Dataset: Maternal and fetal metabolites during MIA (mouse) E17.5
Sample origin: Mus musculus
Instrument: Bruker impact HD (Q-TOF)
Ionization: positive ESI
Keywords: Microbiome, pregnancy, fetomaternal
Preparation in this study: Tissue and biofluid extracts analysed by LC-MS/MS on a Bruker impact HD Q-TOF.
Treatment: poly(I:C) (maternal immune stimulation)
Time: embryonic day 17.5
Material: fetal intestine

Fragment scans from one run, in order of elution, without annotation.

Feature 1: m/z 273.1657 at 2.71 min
273.1666(1000);
170.0969(182);
146.9607(167);
157.0117(153);
88.0336(134);
182.9529(115);
254.0011(110);
140.9861(105);
157.9921(100);
144.9595(96);
195.1048(96);
259.1001(91);
146.0611(86);
156.0308(86)

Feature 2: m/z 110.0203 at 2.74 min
87.0040(1000);
96.0103(746);
99.0157(246);
97.0071(222);
105.0177(214);
97.0211(175)

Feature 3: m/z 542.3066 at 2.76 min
542.3012(1000);
507.4972(635);
86.0948(448);
129.1042(324);
120.0814(306);
519.0157(301);
498.9988(247);
507.9991(237);
214.1200(233);
104.0543(224);
143.0834(205);
510.0025(205);
413.7116(201);
106.0536(196);
226.1532(196);
343.1732(192);
540.2213(192);
422.1492(187);
215.1231(183);
244.1225(178);
264.1462(178);
395.4845(178);
411.2877(178);
155.0794(173);
328.2028(173);
442.4996(173);
452.7466(173);
484.3183(173);
484.2622(169);
535.2788(169);
451.4865(164);
533.2759(164);
536.3069(164);
540.1451(164);
124.1172(160);
510.3392(160)

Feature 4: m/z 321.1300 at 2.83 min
321.1293(1000);
303.3027(160);
121.0559(143);
191.1007(139);
301.1425(135);
204.0715(122);
239.0572(122);
284.1367(118);
119.0127(114);
188.0580(114);
185.9969(110);
284.1063(110);
218.9836(101);
220.0606(97);
227.9963(97);
257.0129(97);
304.1338(97);
145.0774(93);
147.1166(93);
190.9198(93);
302.1157(93);
256.1057(89);
280.9575(89);
283.1072(84);
285.1841(84);
303.0556(84);
319.1975(84);
227.1789(76);
259.1339(76);
286.0386(76);
233.1337(72);
248.8983(72);
202.8786(68);
223.0515(68);
218.8572(63);
246.9894(59)

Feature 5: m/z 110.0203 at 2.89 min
87.0035(1000);
96.0115(855);
99.0115(387);
78.0001(274);
106.0149(234);
81.0348(177)

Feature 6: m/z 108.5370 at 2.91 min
96.0070(1000);
90.9028(648);
87.0030(463);
105.0139(463);
98.0056(407);
90.9514(222)

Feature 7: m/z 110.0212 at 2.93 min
87.0034(1000);
96.0098(454);
99.0163(321);
75.9144(116);
81.0731(100);
110.0195(96);
77.9975(92);
98.0132(84)

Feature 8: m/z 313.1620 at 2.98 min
313.1619(1000);
257.0069(247);
259.1148(244);
197.0797(173);
135.1189(114);
200.1039(111);
267.9921(108);
192.9851(102);
149.0570(99);
170.9821(86);
306.9345(86);
261.9967(77);
302.0917(77);
102.9718(74);
238.1161(71);
124.0467(68);
219.8678(65);
311.1783(65);
241.0572(62);
264.9134(62);
233.9663(59);
297.2032(59);
133.0644(56);
194.1216(56);
267.0082(56);
105.0322(49);
132.9875(49);
266.1260(49);
311.2130(49)

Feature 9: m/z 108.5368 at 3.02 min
86.0062(1000);
87.0012(909);
96.0118(909);
86.0307(636);
106.0120(636)

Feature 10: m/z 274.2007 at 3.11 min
274.2015(1000);
178.0106(156);
256.2270(144);
85.0295(120);
183.0862(108);
123.0837(105);
262.1956(99);
185.1199(93);
233.1694(87);
144.0996(78);
143.0845(75);
257.1390(69);
229.0785(63);
237.0698(60);
247.0060(60);
153.0374(54);
159.1150(51);
140.0651(48);
213.1103(48)

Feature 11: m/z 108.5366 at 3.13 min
84.0180(1000);
86.0067(853);
105.0295(676);
90.9004(382)

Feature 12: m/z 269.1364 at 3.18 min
269.1391(1000);
111.1130(78);
245.0490(74);
247.0785(63);
158.0036(58);
111.0400(45);
262.9757(45);
137.0509(41);
163.0311(41);
196.1131(26)

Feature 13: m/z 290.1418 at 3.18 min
290.1443(1000);
212.1053(159);
286.8826(114);
247.0646(111);
127.0585(104);
233.0264(104);
174.0841(100);
196.0338(93);
274.1213(93);
135.0830(90);
164.9022(76);
249.7933(76);
239.0367(73);
232.0619(69);
267.8991(62);
150.9785(59);
261.9850(59);
169.0611(55);
80.9945(48);
271.1459(42)

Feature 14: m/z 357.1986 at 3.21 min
357.1993(1000);
200.9606(120);
216.9609(106);
293.0981(89);
145.0999(80);
293.2135(77);
298.1360(77);
336.1354(77);
99.9872(75);
337.1894(75);
210.9518(72);
295.1573(72);
297.1929(72);
175.9814(69);
131.0033(66);
133.9673(66);
223.0097(63);
243.1150(63);
310.1068(63);
212.1923(57);
279.9492(57);
305.2062(57);
259.9035(54);
301.8376(54);
188.9909(52);
315.0061(52)

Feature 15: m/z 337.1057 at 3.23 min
337.1054(1000);
335.1204(160);
216.9572(142);
210.8869(138);
247.1969(106);
79.0524(103);
335.1992(96);
295.0990(92);
235.0618(85);
290.1257(82);
279.0866(78);
211.1237(74);
244.9036(74);
316.0705(71);
273.1900(67);
318.9297(67);
269.0598(64);
308.9047(64);
311.1940(64);
334.9749(64);
174.0955(53);
316.0554(46);
272.9130(39)

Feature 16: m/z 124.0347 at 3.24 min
124.0386(1000);
80.0466(784);
79.0538(757)

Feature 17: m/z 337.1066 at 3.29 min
337.1047(1000);
139.9559(116);
86.0950(99);
208.9892(99);
303.2033(96);
186.9870(82);
335.1615(82);
162.0574(79);
99.0777(76);
326.9680(76);
213.0285(74);
315.0129(71);
252.9138(68);
309.1090(65);
307.9941(62);
284.9885(59);
189.0436(57);
305.1128(57);
331.2220(57);
209.0707(54);
229.9608(54);
251.9758(54);
235.0666(45);
255.1080(40)

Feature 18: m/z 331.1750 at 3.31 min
152.1429(1000);
314.1736(870);
257.0123(783);
291.0614(783);
127.1065(652);
184.0461(652);
164.0235(630);
329.1537(609);
231.9957(587);
255.0607(587);
123.0520(543);
304.0373(543);
260.9944(522);
289.1333(522);
329.1814(522);
240.1113(500);
244.2254(435);
249.0776(435);
329.2249(435);
240.9701(413);
270.1199(413);
128.9765(391);
199.0154(391);
271.1144(370)

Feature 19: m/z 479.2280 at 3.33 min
303.1988(1000);
479.2250(411);
304.1960(235);
285.1868(102);
440.1385(96);
242.1587(85);
476.1898(76);
227.1462(74);
159.0320(70);
425.0030(70);
441.0742(70);
219.9547(67);
97.0639(65);
272.0902(61);
459.0776(61);
143.1142(59);
147.1204(59);
303.0350(59);
160.1868(57);
385.0477(57);
396.0200(57);
409.2175(57);
245.1489(54);
386.0497(54);
391.2162(54);
228.9701(52);
289.1290(52);
330.9828(50);
421.2264(50);
246.1603(48);
296.9611(48);
303.1382(48);
445.1578(48);
171.1151(46);
314.2093(46);
338.8443(46)

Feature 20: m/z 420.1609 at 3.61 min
299.1382(1000);
300.1437(332);
225.1012(137);
299.0623(98);
212.1383(76);
271.1472(74);
301.1423(74);
319.1145(67);
326.0429(57);
317.9348(55);
135.1167(53);
254.1067(53);
149.0165(52);
169.0769(48);
218.1325(48);
227.0784(45);
235.0323(45);
364.1640(45);
380.2203(45);
283.9869(41)

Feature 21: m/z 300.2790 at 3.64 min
300.2795(1000);
175.0421(176);
269.1721(172);
144.0965(147);
139.0751(122);
277.8636(122);
135.0056(115);
135.0833(115);
174.0170(115);
257.2536(108);
278.1836(108);
170.0985(100);
174.9160(100);
119.0878(93);
140.1425(93);
163.0348(93);
243.1099(90);
172.1191(86);
298.1375(86);
184.9925(79);
209.1517(75);
97.1025(72);
207.0268(68);
137.1339(65);
211.0753(65);
224.1559(65);
278.7037(61);
235.1689(54);
278.0540(50)

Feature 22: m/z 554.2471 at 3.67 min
554.2463(1000);
536.2417(228);
537.2411(89);
501.2209(71);
500.2072(65);
518.2275(54);
519.2313(50);
284.0452(45);
538.2296(37);
110.0693(36);
162.1455(35);
199.9888(30);
143.0782(29);
102.0513(28);
372.1190(28);
295.1790(27);
545.9771(27);
442.2616(26);
112.0862(24);
140.1476(24);
245.1329(24);
310.0658(24);
552.3010(24);
173.1355(23);
406.0641(23);
524.2607(23);
201.0428(22);
218.1179(22);
363.1731(22);
80.9255(21);
166.0477(21);
258.1106(21);
352.0974(21);
410.1618(21);
525.6602(21);
542.5021(21)

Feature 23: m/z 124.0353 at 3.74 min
84.9618(1000);
99.9442(576)

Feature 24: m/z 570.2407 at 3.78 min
570.2407(1000);
552.2363(89);
506.2313(63);
524.2286(47);
181.9784(43);
553.2310(39);
199.9886(36);
163.9693(34);
534.2183(31);
165.9727(29);
568.0903(28);
568.3439(27);
526.5095(26);
554.2700(26);
488.2203(24);
554.2236(24);
518.2530(23);
561.5155(22);
388.1403(22);
471.2936(21);
519.4415(21);
500.2431(19);
254.9050(18);
148.9992(18);
300.1679(18);
375.1878(18);
295.1395(17);
501.2420(17);
534.1177(17);
120.0774(16);
213.1029(16);
234.1075(16);
327.9649(16);
519.2615(16);
557.5060(16);
560.7202(16)

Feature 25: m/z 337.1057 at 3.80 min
337.1055(1000);
335.2303(174);
210.0113(165);
200.1116(140);
257.0089(136);
95.0788(127);
123.0440(119);
208.0185(119);
167.0228(114);
313.0771(110);
173.0133(106);
243.1084(102);
141.1006(97);
312.0365(97);
170.0078(89);
311.0620(89);
236.0585(85);
281.0345(85);
157.0306(72);
295.9813(72);
332.2390(68);
111.0374(64);
183.1200(64);
332.3353(55);
146.1062(51)

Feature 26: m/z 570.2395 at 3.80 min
570.2399(1000);
552.2346(305);
526.5046(162);
163.9728(146);
554.2960(132);
506.2133(121);
522.2449(100);
534.2250(98);
488.2085(93);
553.2382(93);
438.9648(84);
550.2064(77);
227.1182(75);
565.9750(75);
251.1507(73);
351.9753(73);
516.3395(73);
551.2410(73);
185.1083(71);
568.2296(71);
527.0092(68);
555.2997(68);
239.0447(66);
247.9261(66);
536.2700(66);
537.7938(66);
223.0449(64);
320.9070(64);
403.0568(64);
457.0173(64);
568.3444(64);
162.0237(61);
356.6985(61);
357.2222(59);
469.5248(59);
229.0002(57)

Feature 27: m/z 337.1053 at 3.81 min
335.2270(1000);
129.0508(836);
335.1396(590);
279.0779(524);
148.0010(508);
262.9130(508);
268.0180(508);
213.0686(459);
321.0988(459);
148.1189(443);
199.8521(443);
163.0077(426);
267.1164(426);
295.2067(426);
229.1494(410);
238.1257(410);
266.0936(410);
183.0188(393);
264.9024(377);
274.1996(377);
83.0509(361);
91.0481(361);
240.9901(361);
193.0407(344);
282.9958(311);
265.0769(295);
302.0796(295);
229.0882(279);
136.9296(246);
226.9057(230);
158.1174(197)

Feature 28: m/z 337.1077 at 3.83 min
337.1041(1000);
124.0186(142);
270.2027(116);
241.1048(104);
193.0088(98);
239.8677(98);
260.1377(98);
335.1393(98);
211.0031(95);
212.0903(92);
313.1097(92);
246.9939(83);
251.0874(80);
248.0467(68);
335.2271(68);
182.0955(59);
263.0364(59);
285.0708(59);
324.9350(59);
329.2013(59);
162.0671(56);
258.0093(53);
129.0536(47);
284.1139(47);
332.2194(45);
265.0040(39);
273.0100(36)

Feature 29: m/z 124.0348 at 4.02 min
116.9959(1000);
99.9468(512);
113.9601(342)

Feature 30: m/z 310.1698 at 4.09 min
310.1685(1000);
138.0224(656);
198.0440(453);
139.0233(172);
199.0366(161);
256.0072(122);
271.0559(108);
201.9744(106);
138.8472(94);
260.9944(83);
97.1027(81);
169.9270(81);
237.0394(81);
80.9490(72);
266.1512(69);
175.1013(67);
131.0014(64);
180.0287(64);
221.0268(64);
256.9379(61);
289.0557(61);
293.2031(61);
137.0986(58);
239.0523(58);
255.2048(58);
257.0614(58);
238.0074(56);
303.0467(56);
100.9915(50);
120.0122(50);
258.7701(47);
236.9282(44);
251.0685(44);
202.9221(39);
255.0877(31)

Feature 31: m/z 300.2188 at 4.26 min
300.2186(1000);
128.0702(837);
188.0908(395);
142.0896(232);
269.1212(182);
257.0163(99);
255.0050(95);
245.2325(87);
189.1053(80);
251.0952(78);
236.1134(73);
255.2160(73);
172.1228(66);
284.1717(61);
287.1428(61);
262.9077(59);
209.1177(57);
283.1697(54);
262.1316(52);
254.1621(47);
264.9950(47);
119.9178(38)

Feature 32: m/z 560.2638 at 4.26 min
560.2612(1000);
524.2385(120);
558.2450(117);
506.2364(102);
557.2480(94);
320.2614(70);
554.2827(60);
253.1295(58);
527.2828(57);
317.1851(55);
525.2465(55);
272.9819(54);
131.0807(49);
540.2444(49);
314.0613(47);
412.0796(47);
523.6295(47);
556.2567(47);
389.9181(45);
205.0437(44);
210.1322(44);
321.1165(44);
386.9768(44);
324.9016(42);
395.9940(42);
150.0008(41);
518.2286(41);
360.1683(39);
424.1158(39);
519.5203(39);
217.9986(37);
457.1476(37);
476.9785(37);
508.2075(37);
537.2049(37);
541.2018(37)

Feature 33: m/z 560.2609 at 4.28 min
560.2622(1000);
338.2633(136);
524.2737(132);
421.0765(115);
524.2370(100);
81.0688(98);
434.5164(89);
351.2766(86);
371.0297(79);
395.4841(79);
143.0840(77);
526.4563(77);
557.2595(77);
313.1502(69);
382.3167(69);
439.5095(69);
513.2224(69);
198.0255(67);
246.9118(67);
387.1511(67);
259.0180(65);
485.0530(65);
286.9820(62);
509.1845(62);
401.0803(57);
428.1582(57);
165.0528(55);
324.1823(55);
554.2433(55);
558.1038(55);
231.0508(53);
383.1225(53);
400.1265(53);
457.1178(53);
469.4513(53);
500.0879(53)

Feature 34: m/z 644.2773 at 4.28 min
554.2463(1000);
555.2474(295);
556.2574(151);
572.2671(128);
504.5893(79);
536.2365(79);
644.2850(74);
519.2372(60);
198.0476(59);
557.2493(55);
640.9556(55);
496.7775(54);
537.2393(52);
277.9886(51);
526.5718(51);
596.2364(51);
266.9485(49);
406.9549(49);
597.3455(49);
174.9790(48);
366.9505(46);
402.9023(46);
429.7129(46);
565.9926(46);
428.0290(44);
480.7889(44);
641.3154(44);
562.0364(43);
429.9802(41);
511.3239(41)

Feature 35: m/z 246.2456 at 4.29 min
246.2445(1000);
151.0439(151);
229.1734(96);
200.9755(84);
217.0817(84);
208.1669(80);
217.0055(77);
229.9570(68);
228.2327(58);
239.0407(55)

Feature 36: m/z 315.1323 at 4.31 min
315.1307(1000);
149.0619(638);
227.1198(382);
297.1285(309);
298.1206(256);
240.0833(203);
120.0824(155);
145.1049(155);
95.0839(145);
267.1173(145);
182.0948(140);
185.1176(135);
145.0319(130);
191.0352(130);
269.1313(130);
147.1089(126);
255.1130(126);
290.9392(116);
201.0062(111);
228.9106(111);
270.1408(106);
169.9919(97);
207.0848(97);
285.0581(97);
266.9954(92);
196.9606(87);
254.1077(87);
169.0763(82);
224.9207(82);
232.9352(82);
272.8934(77);
287.1347(77);
271.1529(53)

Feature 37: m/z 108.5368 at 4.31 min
87.0042(1000);
98.0154(289);
90.9009(87)

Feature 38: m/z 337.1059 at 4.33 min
337.1078(1000);
335.2213(125);
264.9954(110);
298.0140(98);
84.0801(91);
315.0087(91);
263.0032(76);
277.1305(76);
104.1073(73);
140.1447(73);
331.1105(73);
307.0598(70);
302.1286(64);
313.1081(64);
286.1062(61);
125.1205(58);
190.9185(58);
191.0180(58);
285.0059(55);
332.9035(55);
163.0041(46);
275.2647(46)

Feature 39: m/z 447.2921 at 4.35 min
447.2957(1000);
182.1217(107);
285.7046(107);
311.9403(104);
357.0878(96);
173.1059(90);
132.1005(84);
302.0237(81);
385.0935(81);
275.0993(73);
301.2066(73);
443.3431(73);
301.9175(70);
345.8853(70);
359.2475(70);
374.9473(70);
163.9627(67);
195.0200(67);
300.9359(67);
317.1648(67);
314.8979(65);
317.0175(65);
372.1044(65);
443.3009(65);
319.1336(62);
301.9657(59);
326.2014(59);
219.1375(56);
324.9655(56);
260.9251(51);
273.1018(48);
433.2860(45);
301.1107(42);
279.0996(39);
321.1204(37);
432.2625(37)

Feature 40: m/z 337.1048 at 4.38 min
337.1018(1000);
229.0781(150);
226.9894(113);
301.1244(107);
268.2879(103);
280.9087(97);
299.9915(97);
304.6855(93);
335.1819(93);
121.0671(90);
294.9099(90);
75.0436(87);
215.0244(87);
285.9357(87);
168.9924(83);
275.9856(83);
286.0164(83);
286.1829(83);
318.0786(83);
183.0228(80);
240.8835(73);
275.2115(73);
284.0229(70);
165.0702(67);
331.2277(63);
154.9375(57);
335.2161(53);
312.2389(50);
243.1168(40);
275.1928(37)
